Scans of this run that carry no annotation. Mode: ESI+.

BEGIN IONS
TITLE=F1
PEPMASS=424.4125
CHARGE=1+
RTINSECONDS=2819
284.2948 7
326.3743 7
336.3510 6
338.3990 5
368.3280 13
369.2222 34
378.4102 8
379.3875 6
382.4613 9
388.4429 6
389.3804 5
406.4130 100
407.3878 85
408.3470 5
END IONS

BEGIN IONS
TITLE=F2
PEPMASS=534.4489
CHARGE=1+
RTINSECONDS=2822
171.0796 7
434.4688 5
460.2034 5
471.3644 10
474.4217 6
476.3733 12
477.4157 5
478.3559 7
479.2908 10
488.5197 7
498.4646 13
502.4994 6
516.4763 100
517.4341 36
END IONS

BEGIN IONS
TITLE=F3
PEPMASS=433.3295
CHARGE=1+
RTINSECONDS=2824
99.1346 16
127.1433 60
141.1302 74
149.0400 44
275.1700 100
288.2641 9
289.1613 93
293.3046 23
307.2376 25
321.2299 6
377.2896 7
397.4558 6
415.4156 54
416.3345 5
END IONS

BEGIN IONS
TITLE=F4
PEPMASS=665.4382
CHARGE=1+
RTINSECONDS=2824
283.2623 15
347.2557 19
479.2339 13
495.2634 34
497.2343 24
535.2952 47
540.4723 20
541.4767 78
551.3272 35
553.2982 40
591.3563 73
607.3876 26
609.3623 19
647.4196 100
END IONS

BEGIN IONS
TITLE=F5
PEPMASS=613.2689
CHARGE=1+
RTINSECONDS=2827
239.2260 34
339.9998 16
557.5261 2
594.6473 4
596.1574 100
596.8129 3
END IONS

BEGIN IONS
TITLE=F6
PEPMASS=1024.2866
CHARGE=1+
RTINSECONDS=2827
155.0697 2
227.2002 69
255.2315 100
283.2626 70
309.2783 3
END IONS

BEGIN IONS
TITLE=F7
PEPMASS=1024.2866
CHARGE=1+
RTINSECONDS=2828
227.1084 11
255.1902 23
283.2626 24
339.9897 6
622.3322 3
650.1998 100
668.2101 49
994.1785 3
1007.3567 9
END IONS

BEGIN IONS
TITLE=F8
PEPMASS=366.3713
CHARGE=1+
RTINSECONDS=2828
95.0850 19
97.1006 30
100.0751 11
109.1008 16
111.1164 21
114.0909 15
121.1007 13
123.1165 12
128.1067 15
135.1165 18
149.1321 18
331.3351 35
349.3457 28
366.3753 100
END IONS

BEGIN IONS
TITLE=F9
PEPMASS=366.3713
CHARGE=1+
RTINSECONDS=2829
111.1393 3
163.1387 3
198.1883 4
212.1868 5
226.2191 5
240.2472 6
254.2263 7
268.3227 7
282.2693 7
296.3078 6
310.3105 5
331.3694 46
349.3236 100
349.9908 3
END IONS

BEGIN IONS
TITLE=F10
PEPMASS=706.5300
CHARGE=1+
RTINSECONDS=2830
184.0049 100
185.0098 28
185.9993 12
688.5497 3
END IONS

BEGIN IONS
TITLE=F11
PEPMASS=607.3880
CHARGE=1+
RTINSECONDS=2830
104.1066 4
439.2019 5
495.2642 100
551.3275 60
607.3911 12
END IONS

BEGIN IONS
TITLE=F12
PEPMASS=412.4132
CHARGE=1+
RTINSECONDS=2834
95.0850 7
97.1005 9
100.0752 8
109.1008 15
123.1162 12
146.0814 8
149.1327 7
298.3117 8
301.1396 21
326.3409 12
338.3774 30
382.4041 9
394.4032 100
412.4153 64
END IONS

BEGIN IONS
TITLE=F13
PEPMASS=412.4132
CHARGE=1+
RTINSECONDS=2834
123.1151 11
125.0370 2
167.1707 10
300.3582 3
301.2313 3
338.4079 17
352.3839 3
359.3606 11
366.4325 5
367.3636 3
377.4063 100
382.4375 3
394.4586 80
395.3873 51
END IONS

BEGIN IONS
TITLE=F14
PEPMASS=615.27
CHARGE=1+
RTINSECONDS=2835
239.2414 18
241.2816 4
339.9043 2
341.1562 4
342.1099 12
596.6334 4
598.1641 100
607.1127 3
END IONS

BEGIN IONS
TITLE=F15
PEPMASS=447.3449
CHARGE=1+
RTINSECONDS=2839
99.1100 19
141.1066 76
149.0997 5
287.6962 3
289.1094 100
307.1833 26
END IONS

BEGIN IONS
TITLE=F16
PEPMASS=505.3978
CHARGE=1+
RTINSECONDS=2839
195.1204 5
253.3086 7
254.9913 4
359.4171 4
407.4286 5
445.4532 5
447.4017 4
448.7300 13
459.4156 7
469.4673 12
473.4956 4
486.4102 4
487.4938 100
488.4589 14
END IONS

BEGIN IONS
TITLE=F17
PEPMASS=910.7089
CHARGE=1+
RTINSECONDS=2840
91.0537 4
95.0848 7
120.9652 3
184.0724 8
203.0514 8
227.2006 7
255.2310 14
265.0063 9
283.0182 100
283.2627 18
284.0218 18
311.2932 10
341.3054 3
572.3589 4
END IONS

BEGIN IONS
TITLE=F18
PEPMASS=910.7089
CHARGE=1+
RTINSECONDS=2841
255.3071 5
283.1067 43
284.1919 5
311.3119 7
628.6086 8
629.6808 8
649.6185 18
650.5994 100
651.6151 72
875.6996 4
881.0429 9
892.7745 5
893.8406 11
902.3965 4
END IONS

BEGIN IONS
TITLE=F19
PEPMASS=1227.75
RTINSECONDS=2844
538.5844 46
639.4354 21
672.4609 21
704.6849 27
741.6801 26
768.6160 27
809.6901 20
844.7444 17
861.9932 20
903.1279 24
971.7932 34
1006.7640 38
1024.7870 69
1209.9342 100
END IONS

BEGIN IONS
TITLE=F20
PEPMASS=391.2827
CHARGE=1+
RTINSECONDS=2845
71.0793 14
113.1298 31
123.0979 3
149.0500 100
167.0309 19
233.1496 3
261.0741 18
277.8973 2
279.1580 85
373.3733 20
END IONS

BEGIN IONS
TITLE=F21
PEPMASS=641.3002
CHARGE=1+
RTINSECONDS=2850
328.3326 2
340.1755 3
341.3855 2
353.2581 5
355.3364 9
500.6514 3
529.3211 7
578.5084 5
581.5944 2
585.4622 100
596.4950 3
622.5907 2
623.9341 33
END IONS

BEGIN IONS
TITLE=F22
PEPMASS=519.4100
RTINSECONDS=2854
109.0789 3
151.1985 9
165.1885 3
251.2729 2
363.1879 3
407.4297 4
419.2400 3
461.5569 3
463.3542 36
473.6800 4
477.3800 3
483.4567 9
501.5259 100
502.4633 4
END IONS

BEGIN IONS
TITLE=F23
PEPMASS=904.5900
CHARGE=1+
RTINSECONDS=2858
227.2722 14
309.2216 24
399.1985 19
551.4175 34
565.4273 15
627.6595 23
644.5135 27
647.4365 19
677.7937 15
728.8185 14
755.4648 18
874.5060 18
886.8038 50
887.6293 100
END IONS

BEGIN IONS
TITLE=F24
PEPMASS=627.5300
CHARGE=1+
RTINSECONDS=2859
203.1404 3
269.2396 7
339.3069 13
340.3785 11
341.3237 100
343.2238 2
395.2668 2
END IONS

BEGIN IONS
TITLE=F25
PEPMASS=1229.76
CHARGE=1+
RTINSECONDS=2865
309.3610 100
310.2712 22
343.2520 18
361.2811 44
362.4025 30
476.5478 11
615.1258 14
659.3416 12
841.2244 12
885.3019 14
972.8295 14
1152.9518 17
1193.9877 12
1212.9706 31
END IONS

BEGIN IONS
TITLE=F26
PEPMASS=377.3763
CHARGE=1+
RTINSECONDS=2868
97.0945 11
109.0582 12
111.0820 9
121.1163 7
123.0658 18
125.1117 12
149.1288 12
167.1397 44
177.1546 9
191.1743 33
205.1686 9
233.2399 10
319.3948 8
359.3656 100
END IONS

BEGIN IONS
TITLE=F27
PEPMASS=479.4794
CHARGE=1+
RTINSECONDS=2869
109.1018 27
111.0920 20
123.1111 27
125.1198 27
137.1087 18
139.1448 15
151.1329 39
165.2006 18
179.1807 17
193.1837 35
423.3085 15
443.4627 30
461.5212 81
462.3990 100
END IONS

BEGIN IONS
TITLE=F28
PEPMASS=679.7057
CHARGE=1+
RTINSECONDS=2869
124.9994 3
140.1431 4
166.1583 2
184.0730 100
185.0766 20
186.0774 4
340.3558 64
423.3209 11
540.4243 3
END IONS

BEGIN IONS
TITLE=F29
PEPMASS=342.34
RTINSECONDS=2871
282.3149 100
END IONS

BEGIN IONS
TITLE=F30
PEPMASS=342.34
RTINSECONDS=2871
282.3784 100
END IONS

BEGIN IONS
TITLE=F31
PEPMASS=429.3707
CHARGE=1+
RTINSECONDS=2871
149.0958 7
163.1115 18
165.0907 100
175.1115 6
177.0907 8
191.1063 11
201.1273 5
205.1219 15
219.1377 12
233.1536 6
352.3935 17
356.3882 8
401.3409 6
429.3717 70
END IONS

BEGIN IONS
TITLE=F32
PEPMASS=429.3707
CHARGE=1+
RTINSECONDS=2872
149.0809 5
163.1266 20
165.1018 100
175.1029 7
191.1486 6
201.1328 7
205.1178 20
219.1384 11
289.2199 5
303.2648 5
359.2575 5
373.2559 8
401.3427 23
411.4011 41
END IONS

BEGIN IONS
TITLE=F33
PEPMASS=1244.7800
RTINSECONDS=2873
629.4889 17
705.6857 42
750.8235 17
813.7803 14
879.7778 16
905.8475 13
920.7963 11
953.8364 100
1059.8739 19
1097.8005 16
1104.8715 11
1142.8223 12
1210.3384 17
1228.0487 16
END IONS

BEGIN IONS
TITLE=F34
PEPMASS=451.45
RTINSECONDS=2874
109.0944 9
111.0805 8
123.1290 14
125.1218 10
137.1096 8
151.1040 18
165.1822 10
193.1301 12
309.3838 5
391.4056 5
395.1712 6
415.4144 19
433.4320 100
434.4785 6
END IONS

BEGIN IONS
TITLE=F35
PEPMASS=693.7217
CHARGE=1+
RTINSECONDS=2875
184.0407 71
185.0742 12
186.1020 7
308.2818 7
319.3344 6
337.2799 12
340.3066 13
351.2273 6
354.3466 100
387.3210 6
581.3303 12
637.4848 21
675.5186 23
676.5012 13
END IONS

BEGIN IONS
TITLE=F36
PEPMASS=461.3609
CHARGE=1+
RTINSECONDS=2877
83.1069 10
85.0979 49
99.1087 55
141.1359 94
148.9841 8
155.1038 50
166.9580 4
191.0711 5
209.1327 5
289.1006 100
303.0919 66
307.1472 61
321.1969 58
443.4221 6
END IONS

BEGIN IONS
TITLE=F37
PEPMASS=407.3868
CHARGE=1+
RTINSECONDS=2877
95.0850 45
109.1007 78
113.0592 100
123.0800 33
123.1165 80
127.0750 29
137.0957 36
137.1322 65
141.0907 26
151.1478 55
155.1063 38
165.1269 25
165.1633 29
407.3865 36
END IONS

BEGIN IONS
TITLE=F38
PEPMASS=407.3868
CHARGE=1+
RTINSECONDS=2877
197.1553 16
211.1571 15
225.1653 24
239.1986 25
253.2224 23
267.2360 30
281.2477 31
295.2461 22
309.2869 25
323.2797 33
337.3679 19
351.3266 16
361.4108 20
389.3897 100
END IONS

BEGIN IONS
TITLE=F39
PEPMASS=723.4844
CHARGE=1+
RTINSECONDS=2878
133.0864 6
146.9809 7
184.0730 100
185.0769 21
186.0774 8
188.0055 3
287.1822 3
309.2771 10
434.6620 3
515.9666 3
523.8997 3
540.4740 95
664.4655 38
692.2686 3
END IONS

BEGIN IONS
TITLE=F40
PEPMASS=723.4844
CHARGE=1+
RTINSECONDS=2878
184.1098 10
309.3450 4
362.3136 5
363.4481 3
538.7285 5
540.6841 4
660.6381 3
664.5292 100
665.4866 6
667.5775 3
677.7369 3
705.6877 14
706.6624 8
715.0258 5
END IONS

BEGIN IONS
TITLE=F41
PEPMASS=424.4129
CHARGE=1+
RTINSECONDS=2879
125.0940 9
270.3153 9
312.3647 7
365.4496 12
366.4302 17
367.3154 7
368.1939 30
369.1873 43
379.4313 7
388.4109 7
392.3562 6
394.4173 5
406.3826 81
407.3724 100
END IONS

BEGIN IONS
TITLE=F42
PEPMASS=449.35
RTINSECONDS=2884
85.1181 29
86.1183 12
141.1007 80
142.1717 62
143.1692 15
149.1004 10
151.0634 9
289.1797 37
290.2003 94
291.1675 100
308.2131 19
309.2545 25
413.4338 8
431.4482 74
END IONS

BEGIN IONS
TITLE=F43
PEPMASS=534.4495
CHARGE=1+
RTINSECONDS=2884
123.0232 6
268.2467 4
423.0821 16
447.5362 5
474.5258 6
476.4724 11
477.6732 4
478.6796 11
479.4035 19
488.6727 6
498.4643 12
499.4570 5
516.4810 100
517.4581 16
END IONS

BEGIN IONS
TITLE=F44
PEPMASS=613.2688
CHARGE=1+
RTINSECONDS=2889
239.2127 35
340.0039 14
596.1426 100
END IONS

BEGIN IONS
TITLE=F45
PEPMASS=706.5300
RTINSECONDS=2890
184.0730 100
185.0765 25
186.0773 11
706.5289 3
END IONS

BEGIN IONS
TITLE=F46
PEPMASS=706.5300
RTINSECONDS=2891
184.0642 100
185.0668 30
186.0255 13
688.6763 3
END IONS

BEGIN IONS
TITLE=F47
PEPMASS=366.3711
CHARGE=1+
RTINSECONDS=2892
95.0850 74
97.1007 100
100.0751 37
109.1008 63
111.1164 58
114.0910 59
121.1009 42
123.1166 33
128.1067 33
135.1165 68
149.1321 46
163.1475 34
273.0659 35
331.3354 38
END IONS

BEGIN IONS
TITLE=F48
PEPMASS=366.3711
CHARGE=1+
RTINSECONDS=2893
111.0958 4
149.0621 3
198.1645 4
212.1646 5
226.2093 7
240.2536 8
254.2341 5
268.2398 6
282.3031 7
296.2785 6
310.2906 5
331.3248 47
348.3351 7
349.3758 100
END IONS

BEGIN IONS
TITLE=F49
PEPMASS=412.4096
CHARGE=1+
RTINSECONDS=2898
109.1359 2
123.1074 12
167.1135 14
301.2202 6
342.3419 4
356.4192 5
359.4422 9
366.3967 7
377.3905 93
380.3905 3
393.4630 5
394.4433 100
395.3830 60
396.0540 2
END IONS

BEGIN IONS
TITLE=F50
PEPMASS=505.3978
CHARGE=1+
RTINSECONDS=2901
123.0866 3
125.1606 4
135.1455 4
359.3862 4
389.4066 4
407.3845 3
445.5200 11
447.5023 3
449.3238 16
459.5559 6
469.5154 9
487.4751 100
488.4317 6
496.8590 9
END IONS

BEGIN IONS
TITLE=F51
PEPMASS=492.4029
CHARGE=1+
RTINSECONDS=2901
97.1166 12
109.1010 26
149.0228 85
256.2990 100
295.2629 11
333.7575 13
338.1188 12
418.3693 24
437.1817 17
446.4341 38
474.4284 60
476.8956 15
482.7173 10
END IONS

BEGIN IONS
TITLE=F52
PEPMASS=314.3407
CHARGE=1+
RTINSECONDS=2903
283.2619 2
296.3302 15
314.3408 100
END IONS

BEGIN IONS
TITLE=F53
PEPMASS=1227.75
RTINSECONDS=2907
538.5185 38
605.4022 39
844.8596 45
863.1175 52
958.9297 35
1006.9699 45
1024.8956 37
1027.0404 46
1068.8496 47
1086.0354 79
1099.6506 38
1123.7975 92
1164.4196 100
1210.3060 46
END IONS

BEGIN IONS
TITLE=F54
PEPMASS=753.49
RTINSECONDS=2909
146.9814 65
184.0728 100
185.0763 10
268.9126 4
309.2787 7
439.2152 4
508.1297 5
547.4741 11
548.4748 22
569.4534 36
570.4546 72
676.3659 5
693.4453 23
694.4478 47
END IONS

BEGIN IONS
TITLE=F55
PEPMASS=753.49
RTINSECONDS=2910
184.0100 6
379.4026 5
393.4440 4
569.4600 6
570.5026 13
612.4871 6
693.5726 40
694.5304 100
695.6136 2
697.5294 6
706.6388 6
718.5423 4
735.6276 13
736.5551 13
END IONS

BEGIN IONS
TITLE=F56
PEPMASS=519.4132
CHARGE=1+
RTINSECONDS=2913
151.1631 4
238.2899 4
265.3260 3
363.3210 7
407.2172 6
419.3684 11
443.0990 4
461.4569 4
463.3760 77
475.5298 3
477.5141 4
483.5864 11
501.5126 100
502.5600 5
END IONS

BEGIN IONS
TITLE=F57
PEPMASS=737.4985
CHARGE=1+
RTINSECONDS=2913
184.0732 31
185.0762 3
199.1691 6
227.2002 100
228.2037 42
255.2316 98
256.2349 51
281.2466 6
283.2627 6
284.2668 3
309.2783 7
END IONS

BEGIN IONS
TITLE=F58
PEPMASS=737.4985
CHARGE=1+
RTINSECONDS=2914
184.0630 11
199.1933 3
227.1658 89
228.1855 21
255.2322 100
256.2880 27
281.2887 2
283.3012 6
309.3108 3
552.5654 14
596.5319 13
661.5973 3
719.6741 5
720.6348 6
END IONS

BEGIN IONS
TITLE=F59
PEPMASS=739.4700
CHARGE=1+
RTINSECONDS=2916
95.0854 3
155.0099 11
184.0728 100
185.0766 12
211.0366 7
227.1997 21
228.2034 18
229.2061 6
255.2314 19
256.2350 19
257.2368 9
281.2444 5
309.2766 7
401.2465 3
END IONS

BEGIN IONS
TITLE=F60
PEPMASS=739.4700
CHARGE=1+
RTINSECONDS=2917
184.0651 100
227.2648 55
228.1636 49
229.1588 24
255.2965 54
256.2055 44
257.2603 45
627.4203 20
680.5265 35
683.5892 28
694.4168 44
721.0534 32
721.7355 38
722.5933 25
END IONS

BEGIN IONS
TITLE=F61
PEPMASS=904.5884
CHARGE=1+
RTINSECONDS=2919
208.8947 17
227.2011 60
229.1037 23
283.2862 37
309.3639 17
323.3634 16
517.4921 17
551.2058 38
565.2796 17
629.6772 20
644.4681 26
719.6099 18
817.6924 19
887.6787 100
END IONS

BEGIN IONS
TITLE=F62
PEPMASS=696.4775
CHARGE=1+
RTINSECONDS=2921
184.0729 28
186.0772 13
480.2401 18
511.2576 21
527.2546 44
528.2574 100
536.2992 51
567.3224 24
583.3181 23
584.3209 100
592.3615 63
623.3860 15
640.3826 32
648.4230 37
END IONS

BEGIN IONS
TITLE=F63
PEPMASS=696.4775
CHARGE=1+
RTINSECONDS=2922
584.3231 3
622.4348 2
639.5487 3
640.4183 20
648.4560 33
678.6018 7
679.5159 100
END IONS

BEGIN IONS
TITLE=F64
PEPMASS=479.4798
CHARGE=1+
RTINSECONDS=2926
109.0811 66
111.0944 52
123.1209 66
125.0993 61
137.1164 47
139.1286 35
151.1299 93
165.1622 45
179.1660 40
193.1973 78
207.2135 23
435.4521 23
443.4626 61
461.4688 100
END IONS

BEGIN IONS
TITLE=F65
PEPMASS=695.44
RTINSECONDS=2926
184.0730 100
185.0765 36
186.0772 27
459.2644 7
509.2430 9
527.2540 67
535.2961 21
536.3002 8
565.3093 5
583.3173 86
591.3586 30
639.3793 40
647.4217 28
695.4404 7
END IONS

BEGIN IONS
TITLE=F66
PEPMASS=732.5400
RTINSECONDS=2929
184.0431 100
185.0459 25
186.0565 11
227.2651 4
255.2406 5
714.7343 2
715.6660 10
END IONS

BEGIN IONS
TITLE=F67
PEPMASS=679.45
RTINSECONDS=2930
184.0730 10
340.3564 16
439.2017 8
455.1969 3
493.2494 2
495.2644 22
511.2595 68
549.3109 4
551.3275 15
567.3221 100
605.3746 5
623.3846 51
661.4363 5
679.4471 8
END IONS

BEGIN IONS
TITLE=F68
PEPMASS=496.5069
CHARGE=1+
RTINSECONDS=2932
283.2520 2
439.2972 3
440.2789 14
441.1871 3
450.6718 2
451.5445 4
461.3909 2
478.5396 22
479.4537 100
END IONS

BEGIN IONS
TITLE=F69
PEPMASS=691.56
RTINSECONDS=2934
124.9995 4
184.0729 100
185.0765 27
186.0772 13
END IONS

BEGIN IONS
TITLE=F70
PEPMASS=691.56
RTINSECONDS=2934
184.0692 100
185.0512 33
186.0796 13
635.5208 2
673.7294 17
END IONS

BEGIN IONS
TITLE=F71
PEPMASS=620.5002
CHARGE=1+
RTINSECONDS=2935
104.1065 100
124.9995 5
184.0730 26
620.4999 52
END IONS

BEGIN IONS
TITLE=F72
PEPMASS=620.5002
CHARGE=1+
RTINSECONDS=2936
184.1493 5
508.3242 3
543.4592 5
561.4771 5
562.4979 4
564.3878 34
565.3414 7
575.4717 10
584.6441 5
585.5623 5
601.6458 6
602.6009 31
603.5142 12
620.5025 100
END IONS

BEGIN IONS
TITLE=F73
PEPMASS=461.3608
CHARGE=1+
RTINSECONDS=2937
83.0924 6
99.1180 43
113.1207 8
141.1206 80
149.0330 9
155.0980 61
167.0811 2
289.1360 100
289.7513 2
303.1473 71
307.1818 38
321.2363 26
443.2798 5
END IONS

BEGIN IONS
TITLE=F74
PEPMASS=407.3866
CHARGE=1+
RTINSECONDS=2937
95.0850 63
97.1006 33
109.1008 100
111.1164 35
113.0592 88
123.0801 32
123.1165 100
137.0958 41
137.1321 90
151.1115 32
151.1477 77
155.1063 50
165.1632 36
389.3769 36
END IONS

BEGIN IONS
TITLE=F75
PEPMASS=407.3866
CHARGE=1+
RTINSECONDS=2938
197.1532 14
211.2376 12
225.1749 20
239.1985 19
253.1821 21
267.2176 25
281.1940 23
295.2310 23
309.2466 21
323.2889 28
337.3137 18
351.2696 17
361.4070 17
389.3568 100
END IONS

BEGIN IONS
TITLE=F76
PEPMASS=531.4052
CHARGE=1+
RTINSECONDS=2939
111.0906 10
123.0530 2
125.1035 4
167.1588 4
185.1819 5
273.1849 43
291.1982 30
345.1825 100
363.2907 2
475.2333 7
513.4113 64
END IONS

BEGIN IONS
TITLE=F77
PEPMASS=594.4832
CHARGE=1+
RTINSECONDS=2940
104.1065 100
124.9994 11
184.0729 45
594.4841 10
END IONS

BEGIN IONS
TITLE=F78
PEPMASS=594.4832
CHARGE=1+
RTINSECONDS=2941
184.0537 9
269.2304 6
295.2288 7
517.4905 7
531.4980 12
536.4977 6
537.3024 10
538.2730 68
549.4868 100
558.9623 8
559.7008 13
576.5207 63
577.5276 79
585.7315 14
END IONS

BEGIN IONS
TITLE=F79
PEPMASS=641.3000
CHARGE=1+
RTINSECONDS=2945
267.3178 8
340.1139 9
353.2561 6
395.2926 3
529.4776 12
539.4726 3
583.7577 3
585.4208 100
596.4219 7
597.6290 3
609.7776 3
622.7170 12
623.7008 43
624.4185 24
END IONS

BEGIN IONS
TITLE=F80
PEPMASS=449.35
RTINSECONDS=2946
85.0995 23
99.0763 18
141.1041 62
142.1510 50
143.1349 14
151.0591 11
289.2657 32
290.1614 71
291.1389 76
308.2271 19
309.2708 23
391.4648 26
413.4870 12
431.3855 100
END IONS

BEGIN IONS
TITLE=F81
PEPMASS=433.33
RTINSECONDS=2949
85.1157 48
127.1323 69
141.1234 71
149.0726 24
275.1591 100
289.1275 98
293.2182 30
307.1825 33
321.2118 9
349.4066 7
375.4649 9
377.2151 12
415.4058 67
416.4250 9
END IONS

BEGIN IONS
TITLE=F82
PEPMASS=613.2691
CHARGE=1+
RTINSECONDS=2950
239.2745 36
340.0410 14
595.0847 4
596.2438 100
END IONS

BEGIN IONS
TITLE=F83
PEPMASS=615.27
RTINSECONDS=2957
239.1976 23
240.2566 6
339.9567 5
341.1085 6
342.0783 11
595.6642 2
596.7653 7
597.6437 24
598.2638 100
END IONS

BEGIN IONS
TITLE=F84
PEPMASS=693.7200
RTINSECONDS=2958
184.0568 64
185.0579 12
227.2041 5
228.1983 3
255.2428 7
256.2230 4
354.3639 100
354.9972 4
637.4421 2
676.5806 2
END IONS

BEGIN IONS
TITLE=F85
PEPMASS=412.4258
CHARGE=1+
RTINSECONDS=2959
300.9473 8
342.3750 5
352.3855 6
356.3790 9
359.3647 3
366.3985 3
367.4505 3
377.3739 15
382.3674 3
394.3991 100
395.3553 25
END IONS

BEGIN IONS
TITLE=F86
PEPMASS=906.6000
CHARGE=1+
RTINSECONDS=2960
199.1789 25
286.9686 25
299.0930 28
309.3511 94
310.3359 34
355.0472 36
647.3273 36
690.5934 27
721.7774 29
853.1224 30
871.8758 39
879.7876 30
888.6274 100
889.7332 69
END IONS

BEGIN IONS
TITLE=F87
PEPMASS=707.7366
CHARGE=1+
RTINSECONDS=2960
184.0729 100
185.0764 28
186.0771 19
187.0807 2
340.0041 4
354.3724 25
595.3560 7
651.4194 9
END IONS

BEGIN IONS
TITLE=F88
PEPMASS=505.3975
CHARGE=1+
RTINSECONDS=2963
195.1844 4
333.3824 3
393.3338 3
407.4613 4
431.5078 4
445.3413 8
447.4930 16
448.5121 10
449.4014 24
459.3902 9
469.5374 12
486.6677 5
487.5070 100
488.6688 9
END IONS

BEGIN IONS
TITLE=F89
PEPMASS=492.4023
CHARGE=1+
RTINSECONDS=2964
436.6757 2
437.2939 19
446.7702 11
447.3855 100
474.4865 15
475.4949 3
END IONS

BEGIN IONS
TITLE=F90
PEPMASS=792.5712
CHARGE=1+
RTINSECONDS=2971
184.0174 100
227.2716 13
385.3076 5
583.4891 6
605.5634 15
606.5602 25
607.5730 98
651.5748 41
695.5546 6
733.5637 5
757.7440 6
774.5176 30
775.5864 14
783.5990 11
END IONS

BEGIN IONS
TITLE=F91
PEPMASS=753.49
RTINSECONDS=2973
116.1065 2
124.9995 3
146.9814 22
184.0730 100
185.0762 8
548.4749 8
569.4569 4
570.4540 10
END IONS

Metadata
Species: Homo sapiens
Instrument: LTQ Orbitrap Velos
Preparation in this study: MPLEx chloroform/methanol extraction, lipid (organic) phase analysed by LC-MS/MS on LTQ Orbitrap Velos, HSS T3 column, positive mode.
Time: 36 h
Material: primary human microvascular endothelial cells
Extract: MPLEx chloroform phase (lipids)
Treatment: mock infection
Method: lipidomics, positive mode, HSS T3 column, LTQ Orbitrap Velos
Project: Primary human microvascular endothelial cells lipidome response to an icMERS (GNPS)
